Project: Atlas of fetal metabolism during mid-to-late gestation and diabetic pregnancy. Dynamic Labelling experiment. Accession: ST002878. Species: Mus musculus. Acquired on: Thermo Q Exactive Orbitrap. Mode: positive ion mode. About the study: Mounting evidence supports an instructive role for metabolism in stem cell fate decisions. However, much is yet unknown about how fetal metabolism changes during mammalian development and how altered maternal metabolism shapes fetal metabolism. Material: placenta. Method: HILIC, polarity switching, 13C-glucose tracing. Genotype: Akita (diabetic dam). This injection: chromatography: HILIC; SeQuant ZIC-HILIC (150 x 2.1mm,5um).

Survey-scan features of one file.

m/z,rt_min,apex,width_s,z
176.0913,3.28,4.4e3,33,-
294.1535,3.28,4.0e3,39,-
133.0857,3.28,3.8e3,29,-
113.1091,3.33,2.0e4,36,-
214.0637,3.33,8.7e3,39,-
136.0866,3.33,4.6e3,36,-
180.0320,3.33,3.8e3,13,-
213.1842,3.33,3.6e3,29,-
212.0861,3.39,1.2e4,56,-
146.0808,3.39,1.0e4,50,-
214.1432,3.39,9.8e3,42,-
250.0428,3.39,5.8e3,19,-
152.1066,3.39,3.6e3,19,-
268.1031,3.44,4.2e4,26,-
72.0449,3.44,6.0e3,46,-
302.1587,3.50,8.7e3,43,-
224.0732,3.50,7.3e3,26,-
98.9843,3.50,6.9e3,70,-
258.1074,3.50,4.3e3,16,-
111.0554,3.55,1.9e4,148,-
257.1125,3.55,1.0e4,26,-
146.0266,3.55,7.8e3,23,-
112.1249,3.55,5.3e3,45,-
324.8228,3.55,4.4e3,20,-
274.1639,3.60,5.5e4,55,1
139.0499,3.60,2.7e4,26,-
139.0420,3.60,1.3e4,26,-
328.0948,3.60,9.9e3,13,-
164.0372,3.60,5.9e3,20,-
260.1482,3.60,5.0e3,42,-
165.0908,3.60,3.7e3,20,-
126.0660,3.66,3.4e4,29,-
215.1384,3.66,6.4e3,13,-
232.1284,3.66,5.8e3,46,-
218.1533,3.66,4.8e3,33,-
157.1220,3.66,3.9e3,23,-
150.1122,3.71,3.3e4,19,-
179.0480,3.71,1.8e4,19,-
125.0820,3.71,1.8e4,13,-
110.0714,3.71,1.2e4,42,-
76.0398,3.71,8.9e3,29,-
121.0283,3.71,8.7e3,19,-
137.0590,3.71,6.4e3,58,-
341.1205,3.71,5.7e3,43,-
213.1592,3.71,5.2e3,113,-
121.0317,3.71,4.9e3,13,-
96.0447,3.71,4.2e3,29,-
208.0965,3.71,4.0e3,20,-
192.1013,3.77,3.5e4,29,1
204.0432,3.77,3.0e4,29,-
158.0810,3.77,2.5e4,58,-
362.0843,3.77,2.0e4,23,-
206.1018,3.77,1.7e4,29,-
162.0214,3.77,1.6e4,19,-
139.1226,3.77,1.3e4,135,-
136.1118,3.77,4.9e3,72,-
230.1379,3.82,7.8e4,39,1
284.2936,3.82,5.9e4,13,-
228.0971,3.82,5.2e4,32,1
193.0943,3.82,4.1e4,13,-
266.0157,3.82,2.6e4,10,-
212.1051,3.82,2.5e4,58,-
115.0632,3.82,2.4e4,19,-
291.0478,3.82,2.3e4,23,-
310.1385,3.82,2.0e4,19,-
148.0753,3.82,1.9e4,19,-
113.1091,3.82,1.8e4,20,-
184.0600,3.82,1.6e4,26,-
121.0647,3.82,1.2e4,19,-
93.0701,3.82,1.1e4,36,-
222.1067,3.82,9.7e3,23,-
218.1102,3.82,9.7e3,32,-
110.0602,3.82,9.4e3,62,-
188.0914,3.82,9.3e3,39,-
198.1847,3.82,7.6e3,45,-
163.0416,3.82,7.3e3,16,-
335.1949,3.82,7.2e3,116,-
240.1698,3.82,7.0e3,13,-
215.1020,3.82,6.7e3,69,-
332.1841,3.82,6.6e3,103,-
250.1100,3.82,6.5e3,19,-
186.0755,3.82,6.3e3,36,-
172.1690,3.82,5.9e3,36,-
85.0764,3.82,5.6e3,112,-
219.0969,3.88,8.4e4,29,-
88.0760,3.88,8.2e4,16,-
161.0916,3.88,5.8e4,13,-
187.1072,3.88,5.6e4,23,-
146.1172,3.88,4.8e4,29,-
158.1083,3.88,3.6e4,26,-
264.0371,3.88,3.1e4,23,-
217.1174,3.88,2.9e4,26,1
417.1961,3.88,1.9e4,22,-
181.0522,3.88,1.6e4,23,-
270.1114,3.88,1.5e4,23,-
257.0525,3.88,1.5e4,29,-
124.0868,3.88,1.3e4,45,-
114.0703,3.88,1.3e4,19,-
192.1378,3.88,1.3e4,132,-
136.0478,3.88,1.2e4,26,-
112.1185,3.88,9.0e3,125,-
314.1455,3.88,8.9e3,129,-
156.0764,3.88,8.9e3,92,-
158.1379,3.88,8.4e3,13,-
227.1385,3.88,8.2e3,19,-
228.1224,3.88,6.7e3,39,-
226.0814,3.93,5.6e4,23,-
198.0868,3.93,5.3e4,29,-
159.0648,3.93,2.9e4,36,-
141.1130,3.93,2.6e4,43,-
146.9252,3.93,2.2e4,98,-
152.0218,3.93,2.1e4,19,-
241.0785,3.93,1.7e4,33,-
267.1329,3.93,1.6e4,23,-
218.1293,3.93,1.6e4,29,-
202.0705,3.93,1.2e4,26,-
158.1297,3.93,8.9e3,20,-
201.0865,3.93,8.4e3,39,-
274.0910,3.93,7.8e3,26,-
154.0442,3.93,6.6e3,39,-
234.1844,3.93,6.3e3,42,-
152.0563,3.93,5.8e3,19,-
159.1143,3.98,4.2e4,29,-
266.8646,3.98,2.9e4,36,-
189.0726,3.98,2.1e4,20,-
212.0736,3.98,1.8e4,29,-
322.8308,3.98,1.6e4,33,-
306.8568,3.98,1.6e4,46,-
296.1480,3.98,1.3e4,29,-
113.0346,3.98,1.2e4,20,-
388.8019,3.98,8.5e3,32,-
115.0753,3.98,7.3e3,23,-
229.1539,4.04,6.0e4,36,1
255.1330,4.04,4.5e4,33,-
158.1260,4.04,3.2e4,23,-
298.1134,4.04,2.6e4,23,-
167.0910,4.04,2.2e4,13,-
191.1020,4.04,2.1e4,26,-
336.0691,4.04,2.1e4,26,-
184.9195,4.04,1.4e4,92,-
155.0447,4.04,1.3e4,20,-
173.0917,4.04,1.0e4,33,-
601.3321,4.04,1.0e4,23,-
315.2266,4.04,9.6e3,16,-
211.0683,4.04,9.1e3,13,-
220.1004,4.04,7.9e3,29,-
211.1687,4.04,6.7e3,122,-
372.8283,4.04,6.1e3,36,-
235.1686,4.04,5.8e3,89,-
94.9298,4.10,8.3e4,23,-
141.0655,4.10,5.7e4,23,-
276.1948,4.10,5.4e4,145,1
137.0393,4.10,3.8e4,13,-
246.1327,4.10,3.4e4,36,-
194.1170,4.10,2.6e4,49,-
162.0676,4.10,2.2e4,16,-
326.1447,4.10,9.6e3,16,-
366.2089,4.10,9.3e3,62,-
196.0730,4.10,9.0e3,26,-
115.0502,4.10,6.1e3,86,-
112.1082,4.15,4.0e4,112,-
148.0601,4.15,3.7e4,17,-
106.0500,4.15,2.8e4,17,-
119.0351,4.15,1.9e4,17,-
110.0350,4.15,1.1e4,17,-
220.9490,4.15,1.0e4,13,-
74.0969,4.15,9.6e3,129,-
144.0654,4.20,6.9e4,20,-
189.0866,4.20,3.9e4,23,-
171.0761,4.20,3.1e4,20,-
213.1227,4.20,2.8e4,33,-
172.0598,4.20,2.6e4,23,-
227.1131,4.20,2.4e4,26,-
268.1394,4.20,2.2e4,13,-
112.8957,4.20,2.2e4,20,-
206.0393,4.20,2.1e4,17,-
212.9568,4.20,2.0e4,16,-
168.0685,4.20,1.6e4,36,-
174.0546,4.20,1.5e4,13,-
148.0965,4.20,1.2e4,32,-
288.1431,4.20,1.1e4,36,-
150.0549,4.20,1.1e4,23,-
257.1236,4.20,1.1e4,17,-
139.0974,4.20,9.7e3,13,-
210.1119,4.20,6.4e3,20,-
136.0754,4.26,7.8e4,16,-
146.0595,4.26,5.3e4,20,-
300.2886,4.26,5.1e4,13,-
84.9116,4.26,3.8e4,91,-
132.0968,4.26,3.5e4,16,-
222.0132,4.26,3.5e4,17,-
94.0654,4.26,3.1e4,16,-
144.0897,4.26,3.0e4,16,-
132.1068,4.26,2.8e4,13,-
237.9870,4.26,2.8e4,13,-
84.0802,4.26,2.6e4,13,-
129.0657,4.26,2.6e4,16,-
120.0443,4.26,2.6e4,13,-
302.3042,4.26,2.1e4,16,-
163.0861,4.26,2.1e4,13,-
163.0728,4.26,2.0e4,17,-
196.0964,4.26,1.8e4,33,-
320.2055,4.26,1.8e4,20,-
195.0873,4.26,1.7e4,32,-
176.0654,4.26,1.2e4,13,-
228.0059,4.26,1.2e4,49,-
99.0442,4.26,1.2e4,26,-
146.1648,4.26,1.2e4,33,-
277.0939,4.26,1.1e4,65,-
147.0761,4.26,1.1e4,26,-
145.0467,4.26,9.2e3,23,-
329.0037,4.26,7.1e3,132,-
144.0817,4.31,1.8e4,13,-
421.1717,4.37,5.9e4,23,-
144.1108,4.37,3.8e4,13,-
233.0414,4.37,2.0e4,10,-
266.0528,4.42,6.4e4,16,-
84.0805,4.42,3.7e4,13,-
100.1114,4.47,5.9e4,13,-
130.0860,4.53,8.0e4,13,-
204.1536,4.58,6.3e4,22,-
102.0551,4.63,5.7e4,35,-
291.0688,4.68,8.4e4,21,-
193.9977,4.78,7.9e4,15,-
365.2268,4.87,8.6e4,17,-
245.1850,5.03,5.8e4,19,-
78.9561,5.08,8.3e4,86,-
275.1591,5.13,7.7e4,20,-
239.1382,5.13,6.1e4,59,-
146.9800,5.13,2.1e4,26,-
294.1801,5.13,1.7e4,16,-
139.0517,5.13,1.4e4,16,-
228.1951,5.13,1.2e4,52,-
202.1067,5.13,1.1e4,13,-
111.0806,5.13,1.1e4,49,-
110.0965,5.13,1.0e4,49,-
162.1120,5.19,7.4e4,26,-
130.0859,5.19,6.9e4,16,-
204.0861,5.19,4.4e4,23,-
171.0162,5.19,2.8e4,19,-
186.0756,5.19,2.6e4,19,-
126.1023,5.19,2.4e4,16,-
383.2161,5.19,2.2e4,52,-
230.1379,5.19,2.1e4,26,-
243.1080,5.19,1.7e4,19,-
313.1744,5.19,1.5e4,49,-
146.9252,5.19,1.3e4,30,-
120.0807,5.19,1.3e4,19,-
213.1227,5.19,1.2e4,19,-
302.1586,5.19,1.1e4,19,-
292.1741,5.19,8.9e3,30,-
245.1598,5.19,8.9e3,19,-
283.1641,5.19,7.7e3,49,-
266.8648,5.19,6.9e3,19,-
127.1115,5.19,6.2e3,30,-
226.1794,5.19,4.6e3,16,-
260.0522,5.24,4.6e4,30,-
234.0762,5.24,4.6e4,52,-
109.0762,5.24,4.1e4,19,-
95.0606,5.24,3.2e4,59,-
244.0921,5.24,2.9e4,19,-
233.0415,5.24,2.7e4,19,-
104.1071,5.24,2.7e4,49,-
171.0896,5.24,2.3e4,16,-
125.0709,5.24,1.8e4,23,-
208.0479,5.24,1.1e4,13,-
193.9976,5.24,1.1e4,13,-
130.1224,5.24,1.1e4,49,-
273.1071,5.24,8.8e3,16,-
183.0431,5.24,8.2e3,16,-
158.0808,5.24,7.5e3,16,-
126.0217,5.24,6.0e3,16,-
140.8773,5.24,6.0e3,20,-
117.1024,5.24,5.7e3,30,-
111.0918,5.24,5.5e3,16,-
415.2092,5.24,4.8e3,26,-
143.1064,5.24,4.4e3,26,-
243.9799,5.30,6.8e4,36,-
204.1330,5.30,2.5e4,23,-
786.1616,5.30,2.1e4,26,-
192.1013,5.30,2.0e4,23,-
160.9665,5.30,1.9e4,39,-
205.1001,5.30,1.9e4,33,-
122.0962,5.30,1.7e4,52,-
161.9044,5.30,1.6e4,33,-
209.0681,5.30,1.5e4,49,-
232.0397,5.30,1.3e4,36,-
213.0936,5.30,1.3e4,49,-
173.0805,5.30,1.2e4,49,-
195.1222,5.30,9.3e3,46,-
149.1168,5.30,8.8e3,46,-
228.0060,5.30,8.8e3,23,-
242.1571,5.30,8.2e3,46,-
284.0454,5.30,7.9e3,13,-
139.0750,5.30,7.6e3,30,-
186.2212,5.30,7.5e3,42,-
119.0858,5.30,6.4e3,23,-
183.1010,5.30,6.3e3,26,-
120.0654,5.30,6.2e3,30,-
102.1279,5.30,6.0e3,42,-
87.0557,5.30,5.6e3,23,-
476.7155,5.30,5.6e3,23,-
144.9818,5.35,4.2e4,33,-
180.1013,5.35,3.4e4,26,-
176.8666,5.35,3.2e4,30,-
198.9222,5.35,3.1e4,33,-
126.0660,5.35,2.9e4,20,-
492.6892,5.35,1.1e4,20,-
258.1077,5.35,1.0e4,20,-
284.8364,5.35,9.7e3,26,-
245.9777,5.35,9.4e3,30,-
824.1154,5.35,8.5e3,16,-
598.6794,5.35,7.5e3,20,-
299.9460,5.35,7.3e3,23,-
558.6611,5.35,6.9e3,20,-
132.0653,5.35,6.7e3,26,-
121.9661,5.35,6.0e3,26,-
96.9340,5.35,5.4e3,17,-
155.0699,5.35,4.7e3,26,-
124.1119,5.35,4.5e3,26,-
370.7525,5.40,8.4e4,26,-
354.7786,5.40,6.0e4,36,-
146.1172,5.40,5.3e4,20,-
282.8386,5.40,5.1e4,33,-
300.8104,5.40,4.3e4,36,-
414.7423,5.40,3.8e4,30,-
452.6979,5.40,3.1e4,23,-
376.7863,5.40,3.1e4,23,-
176.8831,5.40,3.0e4,26,-
372.7510,5.40,2.6e4,20,-
365.2056,5.40,2.5e4,52,-
398.7686,5.40,2.3e4,26,-
190.1069,5.40,2.0e4,52,-
356.7769,5.40,1.9e4,26,-
514.6976,5.40,1.7e4,26,-
498.7236,5.40,1.7e4,26,-
194.1170,5.40,1.5e4,49,-
176.8641,5.40,1.3e4,26,-
438.7221,5.40,1.2e4,26,-
150.0263,5.40,1.2e4,49,-
574.6352,5.40,1.1e4,23,-
552.6529,5.40,1.1e4,23,-
250.9344,5.40,1.0e4,17,-
614.6533,5.40,1.0e4,23,-
378.7842,5.40,9.3e3,20,-
676.6528,5.40,8.8e3,13,-
274.1385,5.40,7.4e3,16,-
400.7661,5.40,7.2e3,23,-
115.0754,5.40,6.8e3,33,-
236.8372,5.40,6.0e3,23,-
520.7054,5.40,5.2e3,20,-
121.0317,5.47,8.1e4,20,-
84.0812,5.47,8.0e4,17,-
194.0841,5.47,7.2e4,56,1
196.0964,5.47,6.7e4,20,1
234.8391,5.47,6.0e4,33,-
276.8306,5.47,5.4e4,30,-
90.0917,5.47,4.7e4,59,-
421.1718,5.47,4.3e4,52,1
138.9191,5.47,4.2e4,39,-
276.1948,5.47,4.1e4,56,1
112.1081,5.47,3.3e4,52,-
288.2020,5.47,3.1e4,23,-
218.8654,5.47,3.1e4,33,-
135.1013,5.47,2.9e4,52,-
273.0473,5.47,2.3e4,17,-
576.6983,5.47,2.0e4,16,-
260.1959,5.47,1.8e4,23,-
163.1324,5.47,1.7e4,52,-
416.7402,5.47,1.6e4,23,-
193.1331,5.47,1.5e4,49,-
476.7420,5.47,1.4e4,20,-
318.7821,5.47,1.4e4,20,-
278.8286,5.47,1.4e4,26,-
94.9328,5.47,1.3e4,26,-
106.0864,5.47,1.2e4,49,-
279.1000,5.47,1.2e4,26,-
516.6960,5.47,1.2e4,20,-
332.1608,5.47,1.0e4,39,-
578.6963,5.47,9.6e3,20,-
186.1485,5.47,9.4e3,39,-
144.1380,5.47,8.8e3,26,-
244.1106,5.47,8.6e3,17,-
314.1456,5.47,8.3e3,39,-
173.1168,5.47,7.9e3,36,-
178.8649,5.47,7.8e3,13,-
125.0822,5.47,7.5e3,23,-
192.0102,5.47,7.4e3,13,-
137.1322,5.47,7.3e3,33,-
140.9172,5.47,7.2e3,23,-
108.0809,5.47,6.9e3,33,-
154.0859,5.47,6.7e3,23,-
143.0393,5.47,5.2e3,23,-
146.0266,5.47,5.2e3,23,-
89.0713,5.47,5.1e3,30,-
290.1587,5.52,4.8e4,30,1
295.9476,5.52,4.4e4,13,-
172.1157,5.52,3.0e4,56,-
388.7185,5.52,2.9e4,13,-
134.1172,5.52,2.5e4,29,-
